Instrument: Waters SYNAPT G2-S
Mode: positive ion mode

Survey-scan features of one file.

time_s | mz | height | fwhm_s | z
1325 | 278.1077 | 5.8e2 | 115 | -
1325 | 819.6647 | 5.8e2 | 49 | -
1325 | 252.2079 | 5.0e2 | 57 | -
1325 | 523.4699 | 4.1e2 | 32 | -
1330 | 705.1291 | 2.7e3 | 91 | -
1330 | 762.2049 | 1.3e3 | 25 | -
1330 | 437.3081 | 7.5e2 | 20 | -
1330 | 813.6201 | 7.2e2 | 90 | -
1330 | 719.5187 | 6.6e2 | 29 | -
1330 | 652.4087 | 6.3e2 | 58 | -
1330 | 669.6204 | 5.9e2 | 172 | -
1330 | 828.6527 | 5.6e2 | 91 | -
1330 | 790.6361 | 5.4e2 | 34 | -
1330 | 278.9540 | 5.3e2 | 29 | -
1330 | 355.2165 | 5.0e2 | 53 | -
1330 | 325.3280 | 5.0e2 | 36 | -
1334 | 722.5170 | 2.3e3 | 61 | -
1334 | 843.6760 | 2.1e3 | 41 | -
1334 | 509.3624 | 6.9e2 | 17 | -
1334 | 849.4467 | 6.1e2 | 110 | -
1334 | 733.5383 | 6.1e2 | 81 | -
1334 | 341.3544 | 6.1e2 | 61 | -
1334 | 803.6378 | 6.1e2 | 22 | -
1334 | 705.5098 | 5.9e2 | 37 | -
1334 | 505.1028 | 5.5e2 | 86 | -
1334 | 489.0559 | 4.8e2 | 20 | -
1334 | 468.3868 | 4.5e2 | 29 | -
1334 | 311.2695 | 3.8e2 | 20 | -
1339 | 266.9973 | 7.1e2 | 29 | -
1339 | 517.3418 | 7.0e2 | 54 | -
1339 | 731.5336 | 6.4e2 | 62 | -
1339 | 761.5691 | 6.3e2 | 144 | -
1339 | 476.3070 | 6.0e2 | 74 | -
1339 | 357.2389 | 5.7e2 | 46 | -
1339 | 101.0085 | 5.4e2 | 181 | -
1339 | 824.7666 | 5.1e2 | 53 | -
1339 | 761.6031 | 5.1e2 | 58 | -
1339 | 649.4405 | 4.3e2 | 24 | -
1342 | 164.1282 | 1.3e3 | 172 | -
1342 | 817.6729 | 1.0e3 | 29 | -
1342 | 804.6555 | 6.3e2 | 58 | -
1342 | 410.1874 | 6.1e2 | 29 | -
1342 | 459.2741 | 5.6e2 | 16 | -
1342 | 810.7489 | 5.6e2 | 25 | -
1342 | 119.0880 | 4.5e2 | 54 | -
1342 | 763.2054 | 4.2e2 | 20 | -
1342 | 389.3956 | 4.2e2 | 66 | -
1347 | 445.2905 | 1.1e3 | 127 | -
1347 | 787.5866 | 8.0e2 | 62 | -
1347 | 776.5812 | 7.7e2 | 49 | -
1347 | 773.5836 | 5.6e2 | 69 | -
1347 | 804.6126 | 5.1e2 | 46 | -
1347 | 800.6215 | 4.9e2 | 37 | -
1347 | 734.5377 | 4.9e2 | 34 | -
1351 | 374.3395 | 9.5e2 | 159 | -
1351 | 801.6382 | 8.2e2 | 74 | -
1351 | 621.3870 | 6.9e2 | 34 | -
1351 | 371.0646 | 6.4e2 | 156 | -
1351 | 720.5251 | 5.8e2 | 54 | -
1351 | 326.9640 | 5.7e2 | 69 | -
1351 | 799.6187 | 4.0e2 | 53 | -
1354 | 803.6509 | 1.2e3 | 78 | -
1354 | 782.1391 | 9.7e2 | 46 | -
1354 | 541.2534 | 8.3e2 | 25 | -
1354 | 405.2238 | 7.8e2 | 127 | -
1354 | 673.3461 | 7.1e2 | 29 | -
1354 | 498.2394 | 5.6e2 | 98 | -
1354 | 706.4974 | 5.0e2 | 29 | -
1354 | 517.3340 | 4.6e2 | 54 | -
1354 | 762.5694 | 4.2e2 | 37 | -
1354 | 689.4790 | 4.0e2 | 29 | -
1359 | 473.3188 | 6.9e2 | 34 | -
1359 | 428.3715 | 6.7e2 | 135 | -
1363 | 732.1360 | 7.9e2 | 98 | -
1363 | 431.3926 | 4.9e2 | 37 | -
1363 | 226.1441 | 4.2e2 | 73 | -
1363 | 781.5119 | 4.1e2 | 29 | -
1367 | 430.0900 | 9.2e2 | 61 | -
1367 | 335.1241 | 7.1e2 | 78 | -
1367 | 603.5221 | 6.9e2 | 29 | -
1367 | 561.3767 | 6.2e2 | 32 | -
1367 | 703.5033 | 5.9e2 | 83 | -
1367 | 278.9516 | 5.8e2 | 32 | -
1367 | 371.3273 | 4.9e2 | 46 | -
1367 | 158.1543 | 3.6e2 | 24 | -
1371 | 813.6099 | 9.1e2 | 41 | -
1371 | 182.1905 | 7.0e2 | 46 | -
1371 | 649.4252 | 6.6e2 | 161 | -
1371 | 748.5448 | 5.1e2 | 111 | -
1371 | 227.1998 | 4.9e2 | 37 | -
1371 | 644.4940 | 4.4e2 | 37 | -
1376 | 843.6827 | 2.2e3 | 29 | 1
1376 | 841.6568 | 1.6e3 | 37 | -
1376 | 708.1287 | 1.0e3 | 120 | -
1376 | 410.1832 | 8.6e2 | 25 | -
1376 | 839.6186 | 7.7e2 | 78 | -
1376 | 603.5326 | 6.4e2 | 53 | -
1376 | 354.2831 | 6.0e2 | 54 | -
1376 | 207.1859 | 5.7e2 | 135 | -
1376 | 261.1967 | 5.0e2 | 50 | -
1376 | 340.3939 | 5.0e2 | 65 | -
1376 | 239.1481 | 4.8e2 | 25 | -
1376 | 732.5424 | 4.5e2 | 29 | -
1376 | 400.9818 | 3.9e2 | 25 | -
1379 | 787.6083 | 1.6e3 | 29 | -
1379 | 605.3999 | 7.7e2 | 95 | -
1379 | 280.1904 | 6.1e2 | 83 | -
1379 | 457.3017 | 5.4e2 | 37 | -
1379 | 411.1836 | 4.9e2 | 20 | -
1379 | 262.9809 | 3.5e2 | 24 | -
1383 | 366.1606 | 8.6e2 | 164 | -
1383 | 308.2145 | 7.1e2 | 46 | -
1383 | 665.4589 | 6.9e2 | 66 | -
1383 | 193.1698 | 5.3e2 | 41 | -
1383 | 329.1936 | 4.8e2 | 44 | -
1383 | 363.3093 | 4.3e2 | 54 | -
1383 | 600.4669 | 3.8e2 | 32 | -
1388 | 846.6889 | 9.9e2 | 62 | -
1388 | 685.4359 | 9.4e2 | 139 | -
1388 | 790.5957 | 7.2e2 | 112 | -
1388 | 479.2758 | 5.6e2 | 86 | -
1388 | 251.0463 | 5.3e2 | 152 | -
1388 | 437.2338 | 4.0e2 | 22 | -
1391 | 813.6266 | 1.1e3 | 73 | -
1391 | 811.5903 | 8.0e2 | 206 | 1
1391 | 539.1631 | 5.7e2 | 37 | -
1391 | 479.2816 | 5.7e2 | 37 | -
1391 | 655.3802 | 5.1e2 | 41 | -
1391 | 430.0847 | 5.0e2 | 20 | -
1391 | 112.1126 | 5.0e2 | 83 | -
1391 | 836.5963 | 4.9e2 | 37 | -
1391 | 441.3199 | 4.6e2 | 71 | -
1391 | 153.0914 | 4.1e2 | 54 | -
1391 | 269.2651 | 3.6e2 | 34 | -
1396 | 331.2084 | 1.7e3 | 348 | -
1396 | 843.6910 | 1.3e3 | 29 | -
1396 | 847.7050 | 8.6e2 | 86 | -
1396 | 788.6155 | 8.3e2 | 115 | -
1396 | 290.2078 | 7.7e2 | 120 | -
1396 | 775.5908 | 6.8e2 | 42 | -
1396 | 102.9683 | 5.9e2 | 140 | -
1396 | 211.1811 | 5.4e2 | 70 | -
1396 | 718.5252 | 4.9e2 | 49 | -
1396 | 309.1871 | 4.2e2 | 58 | -
1396 | 389.2502 | 3.8e2 | 54 | -
1400 | 517.3443 | 7.9e2 | 49 | -
1400 | 787.5955 | 7.8e2 | 90 | -
1400 | 459.2761 | 7.0e2 | 70 | -
1400 | 705.4936 | 6.1e2 | 78 | -
1400 | 101.9501 | 5.6e2 | 50 | -
1400 | 144.9278 | 5.4e2 | 176 | -
1400 | 359.2401 | 5.4e2 | 100 | -
1400 | 635.4181 | 4.9e2 | 54 | -
1400 | 120.9828 | 4.2e2 | 37 | -
1400 | 175.1453 | 4.0e2 | 17 | -
1400 | 310.2206 | 3.6e2 | 37 | -
1405 | 818.6645 | 1.1e3 | 86 | -
1405 | 399.2532 | 8.8e2 | 34 | -
1405 | 838.6034 | 6.9e2 | 70 | -
1405 | 816.6344 | 6.4e2 | 54 | -
1405 | 428.3712 | 5.6e2 | 98 | -
1405 | 820.7345 | 5.2e2 | 42 | -
1405 | 635.4080 | 5.1e2 | 32 | -
1405 | 325.2106 | 5.0e2 | 78 | -
1405 | 143.0359 | 4.8e2 | 81 | -
1405 | 825.6290 | 4.4e2 | 25 | -
1405 | 824.7672 | 4.3e2 | 24 | -
1405 | 403.3614 | 4.0e2 | 25 | -
1405 | 470.5773 | 3.9e2 | 46 | -
1408 | 843.6625 | 1.2e3 | 16 | -
1408 | 665.4195 | 7.7e2 | 110 | -
1408 | 763.2224 | 7.7e2 | 36 | -
1408 | 750.5174 | 6.3e2 | 62 | -
1408 | 815.6085 | 5.8e2 | 58 | -
1408 | 810.7520 | 5.7e2 | 70 | -
1408 | 734.5419 | 5.4e2 | 34 | -
1408 | 709.4287 | 5.1e2 | 53 | -
1408 | 703.4048 | 4.9e2 | 24 | -
1408 | 322.7137 | 4.9e2 | 20 | -
1408 | 840.6300 | 4.7e2 | 29 | -
1408 | 223.0633 | 4.0e2 | 41 | -
1408 | 454.2167 | 4.0e2 | 29 | -
1412 | 591.3816 | 7.1e2 | 81 | -
1412 | 367.1535 | 6.9e2 | 29 | -
1412 | 353.2193 | 6.4e2 | 78 | -
1412 | 785.5853 | 6.4e2 | 73 | -
1412 | 435.2497 | 6.3e2 | 90 | -
1412 | 468.5796 | 5.0e2 | 53 | -
1417 | 830.6660 | 1.2e3 | 98 | -
1417 | 845.6789 | 9.6e2 | 42 | -
1417 | 308.1812 | 7.6e2 | 37 | -
1417 | 759.5764 | 5.7e2 | 61 | -
1417 | 355.2170 | 5.5e2 | 37 | -
1417 | 439.1725 | 5.3e2 | 58 | -
1417 | 207.1858 | 4.8e2 | 83 | -
1417 | 848.7669 | 4.6e2 | 70 | -
1420 | 367.1560 | 5.6e2 | 53 | -
1420 | 621.3881 | 5.5e2 | 34 | -
1420 | 705.5057 | 5.5e2 | 81 | -
1425 | 603.5254 | 1.0e3 | 32 | -
1425 | 668.6227 | 7.2e2 | 24 | -
1425 | 212.1648 | 6.8e2 | 78 | -
1425 | 605.3901 | 6.2e2 | 41 | -
1425 | 495.2651 | 5.7e2 | 17 | -
1425 | 785.6030 | 5.6e2 | 37 | -
1425 | 649.4349 | 5.0e2 | 54 | -
1425 | 246.7836 | 4.8e2 | 62 | -
1425 | 280.1931 | 4.0e2 | 29 | -
1425 | 162.8995 | 3.9e2 | 49 | -
1425 | 373.2224 | 3.5e2 | 34 | -
1429 | 845.6941 | 2.4e3 | 132 | -
1429 | 324.3277 | 1.1e3 | 61 | -
1429 | 611.3513 | 8.2e2 | 161 | -
1429 | 327.0772 | 5.6e2 | 132 | -
1429 | 325.1886 | 5.1e2 | 103 | -
1429 | 112.1120 | 5.0e2 | 25 | -
1433 | 803.6457 | 1.6e3 | 86 | -
1433 | 835.5912 | 8.4e2 | 123 | -
1433 | 813.5953 | 6.1e2 | 42 | -
1433 | 773.6071 | 5.4e2 | 37 | -
1433 | 365.2788 | 5.3e2 | 29 | -
1433 | 677.4511 | 5.0e2 | 46 | -
1433 | 703.5043 | 4.7e2 | 20 | -
1433 | 709.1265 | 4.4e2 | 32 | -
1433 | 608.3798 | 3.7e2 | 29 | -
1437 | 762.2228 | 1.9e3 | 37 | -
1437 | 814.6281 | 9.9e2 | 206 | -
1437 | 829.6489 | 9.2e2 | 20 | -
1437 | 732.1391 | 9.1e2 | 58 | -
1437 | 614.1732 | 7.3e2 | 32 | -
1437 | 357.2403 | 6.7e2 | 58 | -
1437 | 190.1437 | 5.1e2 | 29 | -
1440 | 832.6805 | 1.0e3 | 62 | -
1440 | 801.6213 | 8.7e2 | 25 | -
1440 | 776.5713 | 7.4e2 | 49 | -
1440 | 773.5720 | 6.8e2 | 41 | -
1440 | 761.6013 | 6.6e2 | 58 | -
1440 | 473.3235 | 6.3e2 | 119 | -
1440 | 786.6082 | 6.2e2 | 58 | -
1440 | 432.2786 | 5.8e2 | 95 | -
1440 | 430.2447 | 5.7e2 | 37 | -
1440 | 244.7870 | 4.0e2 | 74 | -
1445 | 787.5874 | 1.1e3 | 24 | -
1445 | 746.5498 | 6.7e2 | 86 | -
1445 | 763.2069 | 6.1e2 | 37 | -
1445 | 691.4927 | 4.7e2 | 46 | -
1449 | 844.6924 | 1.0e3 | 42 | -
1449 | 789.6050 | 7.4e2 | 41 | -
1449 | 839.6045 | 6.1e2 | 29 | -
1449 | 748.5425 | 5.8e2 | 29 | -
1449 | 835.6001 | 5.7e2 | 66 | -
1449 | 327.1955 | 5.0e2 | 25 | -
1449 | 342.0139 | 4.3e2 | 20 | -
1454 | 829.6632 | 2.0e3 | 135 | -
1454 | 813.6137 | 1.0e3 | 61 | 1
1454 | 323.1292 | 6.0e2 | 107 | -
1454 | 745.5353 | 5.7e2 | 54 | -
1454 | 731.5363 | 5.3e2 | 29 | -
1454 | 318.7182 | 4.7e2 | 37 | -
1454 | 366.4083 | 4.3e2 | 73 | -
1454 | 556.4423 | 4.1e2 | 29 | -
1457 | 415.2514 | 8.9e2 | 107 | -
1457 | 287.1250 | 5.3e2 | 58 | -
1457 | 655.3749 | 5.0e2 | 61 | -
1457 | 498.2376 | 4.4e2 | 37 | -
1457 | 707.4918 | 4.4e2 | 41 | -
1457 | 632.1141 | 4.2e2 | 42 | -
1462 | 503.1088 | 1.0e3 | 37 | -
1462 | 151.0973 | 4.4e2 | 34 | -
1466 | 603.5288 | 5.8e2 | 24 | -
1469 | 782.1560 | 8.1e2 | 46 | -
1469 | 503.2999 | 3.4e2 | 24 | -
1474 | 310.2208 | 4.3e2 | 25 | -
1482 | 776.6123 | 4.3e2 | 17 | -
